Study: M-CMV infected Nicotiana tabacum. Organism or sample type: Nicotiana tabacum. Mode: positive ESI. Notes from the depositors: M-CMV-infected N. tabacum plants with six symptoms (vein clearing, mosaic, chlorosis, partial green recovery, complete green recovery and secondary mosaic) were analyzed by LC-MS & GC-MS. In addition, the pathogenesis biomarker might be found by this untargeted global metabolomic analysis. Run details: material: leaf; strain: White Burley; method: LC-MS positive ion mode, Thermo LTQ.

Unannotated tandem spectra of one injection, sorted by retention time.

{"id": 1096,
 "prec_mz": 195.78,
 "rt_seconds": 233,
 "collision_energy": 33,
 "msms": [[181.59, 6], [178.09, 6], [177.20, 7], [167.14, 10], [163.94, 100], [163.21, 30], [135.06, 2], [134.02, 3]]}

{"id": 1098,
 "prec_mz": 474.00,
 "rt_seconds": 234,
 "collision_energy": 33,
 "msms": [[464.25, 23], [458.22, 32], [457.28, 97], [456.39, 44], [455.26, 89], [454.20, 25], [442.75, 18], [441.24, 18], [437.32, 14], [428.35, 15], [427.36, 32], [426.48, 18], [413.42, 45], [412.46, 78], [393.14, 100], [375.14, 34], [328.24, 19], [311.36, 16], [301.34, 13], [297.28, 26], [292.23, 14], [281.21, 32], [280.29, 62], [279.28, 30], [265.09, 21], [231.25, 34], [203.09, 13], [185.04, 18]]}

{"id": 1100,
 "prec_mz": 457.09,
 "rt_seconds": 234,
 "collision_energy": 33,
 "msms": [[439.23, 100], [438.62, 25], [421.25, 34], [420.59, 4], [411.26, 3], [403.40, 7], [395.11, 3], [377.23, 3], [335.40, 2], [209.24, 46], [191.06, 63], [165.22, 3], [149.05, 2], [137.08, 2], [133.06, 9]]}

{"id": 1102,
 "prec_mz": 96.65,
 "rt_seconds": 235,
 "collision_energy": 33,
 "msms": [[96.95, 95], [95.91, 100]]}

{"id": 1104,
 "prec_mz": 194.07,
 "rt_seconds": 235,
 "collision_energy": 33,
 "msms": [[167.06, 9], [165.94, 100], [164.96, 4]]}

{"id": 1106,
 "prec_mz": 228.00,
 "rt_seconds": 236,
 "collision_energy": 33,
 "msms": [[210.97, 100]]}

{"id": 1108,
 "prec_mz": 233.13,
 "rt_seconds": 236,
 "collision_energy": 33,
 "msms": [[218.95, 3], [216.18, 28], [215.04, 100], [213.97, 17], [206.12, 3], [204.98, 5], [204.15, 5], [202.01, 5], [200.96, 18], [199.98, 9], [198.13, 33], [196.97, 21], [196.26, 5], [190.97, 4], [189.03, 9], [188.00, 3], [187.01, 6], [185.92, 8], [177.16, 7], [174.19, 4], [172.99, 5], [163.06, 3], [160.21, 3], [150.19, 6], [149.01, 7], [148.06, 3], [147.15, 4], [117.11, 3]]}

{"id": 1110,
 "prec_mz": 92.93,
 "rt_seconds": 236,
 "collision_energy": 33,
 "msms": [[92.96, 100], [91.81, 66]]}

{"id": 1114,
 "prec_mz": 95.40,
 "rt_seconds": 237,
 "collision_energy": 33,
 "msms": [[66.97, 100]]}

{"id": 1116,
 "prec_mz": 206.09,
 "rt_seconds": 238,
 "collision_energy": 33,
 "msms": [[188.96, 100], [187.18, 6], [170.07, 2]]}

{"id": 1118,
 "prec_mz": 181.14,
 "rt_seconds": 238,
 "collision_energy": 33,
 "msms": [[164.06, 3], [163.00, 19], [162.02, 5], [160.91, 3], [148.88, 3], [136.03, 2], [135.01, 25], [134.05, 100], [133.06, 61], [132.07, 5]]}

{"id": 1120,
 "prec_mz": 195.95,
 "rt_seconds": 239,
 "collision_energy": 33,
 "msms": [[181.84, 2], [177.99, 2], [163.97, 42], [163.27, 12], [150.00, 100], [149.18, 5]]}

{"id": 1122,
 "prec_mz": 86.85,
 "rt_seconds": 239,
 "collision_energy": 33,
 "msms": [[86.90, 100], [85.94, 77]]}

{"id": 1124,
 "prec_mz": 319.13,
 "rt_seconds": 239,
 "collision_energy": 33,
 "msms": [[302.31, 49], [301.32, 83], [300.45, 100], [299.24, 15], [290.73, 15], [288.93, 5], [288.13, 9], [286.03, 10], [282.16, 10], [275.04, 12], [273.12, 13], [272.25, 16], [262.28, 9], [261.35, 13], [260.43, 14], [259.23, 8], [258.31, 9], [248.17, 5], [231.25, 5], [226.43, 10], [218.16, 5], [217.25, 5], [215.01, 5], [187.94, 5], [166.35, 8], [152.06, 7], [149.96, 8], [148.01, 6]]}

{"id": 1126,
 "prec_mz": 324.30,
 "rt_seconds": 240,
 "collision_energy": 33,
 "msms": [[295.19, 28], [294.21, 100], [293.40, 18], [191.05, 7], [190.01, 49], [189.32, 5], [172.10, 8]]}

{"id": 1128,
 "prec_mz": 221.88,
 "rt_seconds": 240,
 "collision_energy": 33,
 "msms": [[207.91, 8], [206.92, 14], [206.05, 9], [205.02, 41], [203.96, 82], [203.09, 100], [195.06, 9], [194.16, 18], [193.25, 30], [192.35, 9], [189.87, 35], [189.00, 34], [187.10, 10], [185.92, 9], [185.07, 13], [179.16, 15], [178.16, 29], [177.04, 9], [176.03, 12], [175.20, 20], [164.92, 21], [163.14, 19], [161.15, 9], [151.16, 9], [148.13, 8], [147.00, 12], [118.00, 11], [90.88, 11]]}

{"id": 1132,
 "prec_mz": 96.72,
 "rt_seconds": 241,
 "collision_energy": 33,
 "msms": [[96.90, 100], [54.95, 1]]}

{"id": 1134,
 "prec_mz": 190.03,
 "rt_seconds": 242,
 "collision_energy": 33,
 "msms": [[172.87, 100], [155.09, 5]]}

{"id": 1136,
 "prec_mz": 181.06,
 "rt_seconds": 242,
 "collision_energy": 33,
 "msms": [[164.00, 2], [163.00, 19], [161.94, 5], [160.95, 3], [149.07, 3], [134.96, 23], [133.94, 100], [133.00, 66], [132.02, 5]]}

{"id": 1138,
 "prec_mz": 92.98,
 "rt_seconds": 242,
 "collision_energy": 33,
 "msms": [[92.85, 100], [74.06, 1], [64.00, 1]]}

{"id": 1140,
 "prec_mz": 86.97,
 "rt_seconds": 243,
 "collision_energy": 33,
 "msms": [[86.94, 100], [68.99, 1]]}

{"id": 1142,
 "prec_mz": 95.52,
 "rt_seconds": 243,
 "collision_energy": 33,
 "msms": [[95.84, 100], [94.87, 68]]}

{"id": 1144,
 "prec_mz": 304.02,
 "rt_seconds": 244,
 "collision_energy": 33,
 "msms": [[286.85, 100], [286.19, 5], [285.54, 5], [198.97, 17]]}

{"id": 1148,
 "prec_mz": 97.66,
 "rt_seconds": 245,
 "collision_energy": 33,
 "msms": [[97.94, 100], [94.97, 1], [68.90, 4], [54.95, 2]]}

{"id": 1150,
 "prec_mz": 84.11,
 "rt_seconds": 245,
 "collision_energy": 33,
 "msms": [[83.91, 100], [83.03, 5]]}

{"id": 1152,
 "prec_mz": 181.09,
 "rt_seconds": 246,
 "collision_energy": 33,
 "msms": [[164.02, 2], [162.90, 100], [148.98, 3], [134.96, 16], [133.91, 73], [133.01, 47], [131.94, 3], [124.85, 2]]}

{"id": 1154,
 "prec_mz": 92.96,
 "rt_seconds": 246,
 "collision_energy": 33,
 "msms": [[92.94, 100], [74.03, 1], [60.90, 1]]}

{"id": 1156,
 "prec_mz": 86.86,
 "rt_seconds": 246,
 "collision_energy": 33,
 "msms": [[86.89, 100], [69.04, 1]]}

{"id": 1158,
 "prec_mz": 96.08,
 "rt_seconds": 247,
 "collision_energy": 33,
 "msms": [[95.90, 100], [94.89, 47]]}

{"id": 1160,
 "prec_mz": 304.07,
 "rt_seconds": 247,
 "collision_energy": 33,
 "msms": [[286.86, 100], [285.43, 4], [199.12, 18]]}

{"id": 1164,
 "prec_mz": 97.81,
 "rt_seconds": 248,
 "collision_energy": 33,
 "msms": [[97.94, 100], [68.86, 2]]}

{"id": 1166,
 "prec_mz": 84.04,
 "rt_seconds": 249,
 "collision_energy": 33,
 "msms": [[83.85, 100], [55.07, 1]]}

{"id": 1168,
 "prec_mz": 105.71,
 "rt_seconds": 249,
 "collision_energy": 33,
 "msms": [[105.88, 100], [88.90, 1], [87.98, 4], [87.01, 2], [76.93, 1], [72.87, 1], [59.95, 2]]}

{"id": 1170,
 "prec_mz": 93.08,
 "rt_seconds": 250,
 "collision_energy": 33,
 "msms": [[93.02, 100], [60.90, 2]]}

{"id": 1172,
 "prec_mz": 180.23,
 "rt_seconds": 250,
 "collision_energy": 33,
 "msms": [[163.04, 47], [162.27, 10], [161.06, 5], [150.96, 2], [147.95, 2], [135.06, 21], [134.09, 100], [133.06, 73], [132.15, 10]]}

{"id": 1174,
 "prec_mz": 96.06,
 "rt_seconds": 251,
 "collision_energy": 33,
 "msms": [[95.91, 100], [94.91, 62]]}

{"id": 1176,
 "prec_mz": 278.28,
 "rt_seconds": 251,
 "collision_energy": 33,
 "msms": [[234.13, 20], [233.14, 100], [205.06, 2], [191.06, 10], [179.25, 2], [154.98, 11], [117.00, 17], [104.96, 16], [90.85, 15]]}

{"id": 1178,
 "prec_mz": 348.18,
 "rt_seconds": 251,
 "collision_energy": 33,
 "msms": [[330.97, 100], [313.05, 12], [227.15, 3], [209.12, 9]]}

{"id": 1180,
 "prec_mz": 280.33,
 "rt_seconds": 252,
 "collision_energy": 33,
 "msms": [[235.16, 8], [234.23, 100], [233.18, 13], [206.11, 3], [204.91, 13], [192.13, 9], [191.05, 3], [156.06, 7], [155.03, 5], [149.04, 5], [117.97, 8], [116.90, 10], [106.09, 5], [104.96, 9], [91.90, 6], [90.97, 10]]}

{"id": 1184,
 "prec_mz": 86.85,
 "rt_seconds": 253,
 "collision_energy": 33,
 "msms": [[86.88, 100], [68.91, 1]]}

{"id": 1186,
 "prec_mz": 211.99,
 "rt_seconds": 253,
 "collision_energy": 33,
 "msms": [[195.02, 100]]}

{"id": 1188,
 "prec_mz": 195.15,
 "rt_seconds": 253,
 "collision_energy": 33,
 "msms": [[134.99, 28], [133.91, 100], [132.86, 4]]}

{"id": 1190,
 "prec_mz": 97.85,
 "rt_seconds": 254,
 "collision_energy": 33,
 "msms": [[97.89, 100], [69.90, 1], [68.99, 2]]}

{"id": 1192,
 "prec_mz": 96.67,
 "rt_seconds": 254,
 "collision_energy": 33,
 "msms": [[96.91, 63], [95.87, 100]]}

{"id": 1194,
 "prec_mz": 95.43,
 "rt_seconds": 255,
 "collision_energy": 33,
 "msms": [[95.86, 100], [94.86, 60]]}

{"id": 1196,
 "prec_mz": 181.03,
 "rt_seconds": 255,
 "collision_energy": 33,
 "msms": [[163.98, 3], [163.06, 34], [162.04, 6], [160.92, 2], [148.92, 7], [135.00, 22], [133.95, 100], [133.04, 71], [132.12, 6]]}

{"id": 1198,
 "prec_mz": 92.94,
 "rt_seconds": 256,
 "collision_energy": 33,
 "msms": [[92.79, 100], [60.92, 3], [53.98, 1]]}

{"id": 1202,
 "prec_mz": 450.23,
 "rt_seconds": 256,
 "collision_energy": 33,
 "msms": [[433.35, 100]]}

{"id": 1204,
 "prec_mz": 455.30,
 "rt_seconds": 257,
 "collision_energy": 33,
 "msms": [[437.32, 10], [423.31, 2], [412.26, 5], [411.25, 38], [391.19, 3], [386.07, 2], [385.24, 14], [380.02, 5], [367.31, 21], [357.38, 2], [344.49, 2], [328.30, 15], [327.30, 100], [311.12, 2], [309.25, 8], [301.19, 2], [262.26, 2], [257.19, 11], [239.19, 5]]}

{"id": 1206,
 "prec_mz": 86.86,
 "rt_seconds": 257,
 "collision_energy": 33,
 "msms": [[86.87, 100], [68.90, 1]]}

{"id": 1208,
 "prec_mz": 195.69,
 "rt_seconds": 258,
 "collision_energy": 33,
 "msms": [[181.82, 4], [181.17, 2], [178.92, 3], [178.01, 8], [177.12, 8], [164.00, 100], [163.00, 35], [136.00, 2], [135.00, 11], [134.09, 27]]}
